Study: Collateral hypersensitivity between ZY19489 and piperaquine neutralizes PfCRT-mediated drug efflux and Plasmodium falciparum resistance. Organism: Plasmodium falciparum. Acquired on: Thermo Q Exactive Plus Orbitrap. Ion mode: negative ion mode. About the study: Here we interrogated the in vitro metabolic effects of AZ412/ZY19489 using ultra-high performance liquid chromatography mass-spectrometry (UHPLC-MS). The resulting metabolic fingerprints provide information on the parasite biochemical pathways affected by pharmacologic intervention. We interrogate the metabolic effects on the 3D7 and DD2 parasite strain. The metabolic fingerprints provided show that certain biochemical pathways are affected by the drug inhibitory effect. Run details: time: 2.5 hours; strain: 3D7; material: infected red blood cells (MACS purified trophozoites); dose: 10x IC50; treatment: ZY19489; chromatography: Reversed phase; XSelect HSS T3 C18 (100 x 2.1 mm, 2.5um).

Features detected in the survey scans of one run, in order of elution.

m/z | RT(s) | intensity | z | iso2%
519.401 | 1286 | 3.3e5 | 1 | -
509.364 | 1286 | 3.2e5 | 1 | -
428.351 | 1286 | 3.1e5 | 1 | -
495.380 | 1286 | 2.9e5 | 1 | -
374.256 | 1286 | 1.1e5 | - | -
316.255 | 1286 | 1.0e5 | - | -
416.303 | 1286 | 7.9e4 | - | -
502.388 | 1286 | 7.4e4 | - | -
363.267 | 1286 | 7.3e4 | - | -
364.299 | 1286 | 6.6e4 | - | -
470.398 | 1287 | 1.4e5 | 1 | -
406.304 | 1287 | 1.3e5 | 1 | -
449.353 | 1287 | 1.2e5 | - | -
351.222 | 1287 | 7.8e4 | - | -
361.189 | 1287 | 6.9e4 | - | -
471.336 | 1287 | 6.4e4 | - | -
473.398 | 1287 | 6.6e4 | - | -
526.461 | 1288 | 6.4e5 | 1 | 6
539.444 | 1288 | 7.1e4 | - | -
373.264 | 1288 | 3.7e5 | 1 | 34
412.320 | 1288 | 1.2e5 | - | -
456.354 | 1288 | 6.1e4 | - | -
307.196 | 1289 | 5.3e5 | 1 | -
653.304 | 1289 | 4.7e5 | 1 | 8
441.335 | 1289 | 3.0e5 | 1 | -
597.307 | 1289 | 9.0e4 | - | -
573.375 | 1289 | 6.5e4 | - | -
424.328 | 1289 | 6.3e4 | - | -
469.403 | 1290 | 2.6e5 | 1 | -
495.346 | 1290 | 2.4e5 | 1 | -
334.242 | 1290 | 2.2e5 | - | -
378.249 | 1290 | 1.7e5 | - | -
489.279 | 1290 | 1.1e5 | 1 | -
431.306 | 1290 | 1.1e5 | - | -
485.223 | 1290 | 1.1e5 | - | -
377.253 | 1290 | 9.3e4 | - | -
401.340 | 1290 | 2.7e5 | 1 | -
304.229 | 1290 | 1.5e5 | - | -
487.264 | 1290 | 1.4e5 | - | -
346.240 | 1291 | 2.3e5 | 1 | -
309.256 | 1291 | 9.6e4 | - | -
507.382 | 1291 | 7.6e4 | - | -
330.266 | 1291 | 7.3e4 | - | -
477.312 | 1291 | 6.8e4 | - | -
501.356 | 1291 | 6.3e4 | - | -
556.472 | 1291 | 6.1e4 | - | -
332.225 | 1292 | 1.3e5 | - | -
522.285 | 1292 | 7.9e4 | - | -
485.434 | 1293 | 1.3e5 | 1 | -
448.309 | 1293 | 1.0e5 | - | -
418.293 | 1293 | 6.9e4 | - | -
355.298 | 1293 | 5.7e5 | 1 | -
465.306 | 1293 | 1.2e5 | - | -
349.251 | 1293 | 1.0e5 | - | -
429.371 | 1293 | 5.9e4 | - | -
554.456 | 1294 | 2.2e5 | 1 | -
357.314 | 1294 | 1.7e5 | 1 | -
417.335 | 1294 | 1.3e5 | 1 | -
333.209 | 1294 | 7.4e4 | - | -
473.340 | 1294 | 6.9e4 | - | -
630.525 | 1294 | 6.3e4 | - | -
530.411 | 1294 | 6.0e4 | - | -
568.508 | 1294 | 4.3e5 | 1 | -
342.266 | 1294 | 1.5e5 | - | -
483.275 | 1294 | 8.4e4 | - | -
468.335 | 1294 | 7.1e4 | - | -
409.273 | 1294 | 5.9e4 | - | -
611.156 | 1295 | 1.3e5 | 1 | -
500.408 | 1295 | 9.4e4 | - | -
339.303 | 1296 | 2.6e5 | 1 | -
403.319 | 1296 | 1.4e5 | - | -
783.698 | 1296 | 6.7e4 | - | -
344.282 | 1296 | 6.6e4 | - | -
459.325 | 1296 | 5.9e4 | - | -
290.214 | 1296 | 7.5e4 | - | -
835.537 | 1297 | 1.2e5 | - | -
346.261 | 1297 | 6.2e4 | - | -
271.229 | 1297 | 4.3e5 | 1 | -
855.791 | 1297 | 4.0e5 | 1 | 17
532.420 | 1297 | 4.0e5 | - | -
381.233 | 1297 | 2.3e5 | 1 | -
485.351 | 1297 | 1.6e5 | 1 | 27
503.425 | 1297 | 1.4e5 | 1 | -
463.369 | 1297 | 1.1e5 | - | -
458.406 | 1297 | 1.1e5 | - | -
625.339 | 1297 | 1.0e5 | - | -
459.338 | 1298 | 2.9e5 | 1 | 33
451.356 | 1298 | 1.5e5 | - | -
596.576 | 1298 | 1.5e5 | 1 | -
877.773 | 1298 | 1.4e5 | 1 | -
433.357 | 1298 | 1.4e5 | 1 | 29
441.407 | 1298 | 1.4e5 | 1 | -
759.668 | 1298 | 8.9e4 | 1 | -
561.408 | 1298 | 6.6e4 | - | -
405.314 | 1298 | 6.1e4 | - | -
390.249 | 1299 | 2.7e5 | - | -
427.409 | 1299 | 1.5e5 | - | -
460.291 | 1299 | 7.3e4 | - | -
427.414 | 1299 | 6.7e4 | - | -
346.242 | 1300 | 5.7e5 | 1 | -
389.253 | 1300 | 1.4e5 | - | -
442.367 | 1300 | 1.4e5 | - | -
345.245 | 1300 | 1.3e5 | - | -
313.240 | 1300 | 1.0e5 | - | -
431.342 | 1300 | 2.1e5 | - | -
395.246 | 1300 | 1.3e5 | - | -
366.228 | 1300 | 8.9e4 | - | -
380.213 | 1300 | 7.8e4 | - | -
510.429 | 1300 | 7.7e4 | - | -
393.350 | 1300 | 7.6e4 | - | -
392.265 | 1300 | 6.5e4 | - | -
456.335 | 1300 | 6.3e4 | - | -
286.240 | 1301 | 3.8e5 | 1 | -
373.272 | 1301 | 1.5e5 | - | -
443.313 | 1301 | 1.1e5 | - | -
452.340 | 1301 | 7.5e4 | - | -
380.282 | 1301 | 6.8e4 | - | -
348.258 | 1301 | 6.7e4 | - | -
597.307 | 1301 | 4.1e5 | 1 | -
481.366 | 1301 | 1.9e5 | 1 | -
338.272 | 1301 | 1.6e5 | 1 | -
369.303 | 1301 | 6.8e4 | - | -
614.514 | 1301 | 6.4e4 | - | -
501.336 | 1301 | 6.1e4 | - | -
486.393 | 1302 | 2.4e5 | 1 | -
416.284 | 1302 | 1.5e5 | - | -
478.319 | 1303 | 7.9e4 | - | -
433.339 | 1303 | 6.6e4 | - | -
511.450 | 1303 | 1.5e5 | 1 | -
500.372 | 1303 | 1.1e5 | - | -
425.377 | 1303 | 6.3e4 | - | -
379.298 | 1304 | 1.1e5 | - | -
499.341 | 1304 | 6.4e4 | - | -
590.469 | 1304 | 5.9e4 | - | -
425.268 | 1304 | 5.9e4 | - | -
474.398 | 1304 | 5.7e5 | - | -
509.364 | 1304 | 4.9e5 | 1 | -
399.305 | 1304 | 4.3e5 | - | -
519.401 | 1304 | 3.3e5 | 1 | -
518.405 | 1304 | 1.6e5 | - | -
425.260 | 1304 | 1.4e5 | - | -
507.346 | 1304 | 9.0e4 | - | -
471.336 | 1304 | 8.1e4 | - | -
433.275 | 1304 | 7.1e4 | - | -
751.672 | 1304 | 6.4e4 | 1 | -
455.424 | 1305 | 4.0e5 | 1 | -
495.380 | 1305 | 3.8e5 | 1 | -
522.286 | 1305 | 3.2e5 | 1 | -
554.492 | 1305 | 2.3e5 | 1 | -
827.761 | 1305 | 7.9e4 | 1 | -
509.434 | 1305 | 6.5e4 | - | -
375.262 | 1305 | 6.3e4 | - | -
517.441 | 1306 | 7.5e4 | - | -
483.346 | 1306 | 4.2e5 | 1 | -
272.224 | 1306 | 4.0e5 | 1 | -
428.315 | 1307 | 4.2e5 | 1 | -
459.338 | 1307 | 3.0e5 | 1 | 32
559.435 | 1307 | 1.2e5 | 1 | -
339.292 | 1307 | 1.1e5 | - | -
471.418 | 1307 | 7.2e4 | - | -
462.349 | 1307 | 6.5e4 | - | -
482.406 | 1307 | 5.9e4 | - | -
531.457 | 1307 | 5.0e5 | 1 | -
565.427 | 1308 | 9.8e4 | 1 | -
551.443 | 1308 | 8.6e4 | - | -
427.356 | 1308 | 6.8e4 | - | -
509.290 | 1308 | 6.7e4 | - | -
575.464 | 1308 | 6.0e4 | - | -
530.461 | 1309 | 1.3e5 | - | -
421.322 | 1309 | 9.2e4 | - | -
447.363 | 1309 | 1.4e5 | 1 | -
427.319 | 1310 | 1.8e5 | 1 | -
478.392 | 1310 | 1.6e5 | 1 | -
529.343 | 1310 | 8.0e4 | - | -
496.378 | 1310 | 6.7e4 | - | -
459.326 | 1310 | 6.7e4 | - | -
492.408 | 1310 | 3.5e5 | 1 | -
304.230 | 1310 | 2.2e5 | 1 | -
359.293 | 1311 | 1.3e5 | 1 | -
392.330 | 1312 | 5.9e4 | - | -
425.304 | 1312 | 1.2e5 | - | -
299.260 | 1312 | 1.2e5 | 1 | -
388.288 | 1312 | 6.8e4 | - | -
382.298 | 1313 | 5.4e5 | 1 | -
385.309 | 1313 | 1.9e5 | 1 | -
365.283 | 1313 | 1.0e5 | - | -
445.359 | 1313 | 8.7e4 | - | -
412.309 | 1313 | 7.1e4 | - | -
351.223 | 1314 | 2.8e5 | 1 | 18
653.305 | 1314 | 8.0e4 | 1 | -
447.325 | 1314 | 7.4e4 | - | -
477.312 | 1314 | 6.4e4 | - | -
397.334 | 1314 | 6.1e4 | - | -
538.461 | 1315 | 6.0e4 | - | -
521.398 | 1315 | 2.0e5 | 1 | -
346.240 | 1315 | 1.9e5 | 1 | -
484.378 | 1316 | 4.3e5 | 1 | -
485.362 | 1316 | 3.9e5 | 1 | -
476.281 | 1316 | 3.0e5 | 1 | 29
297.245 | 1316 | 2.4e5 | 1 | -
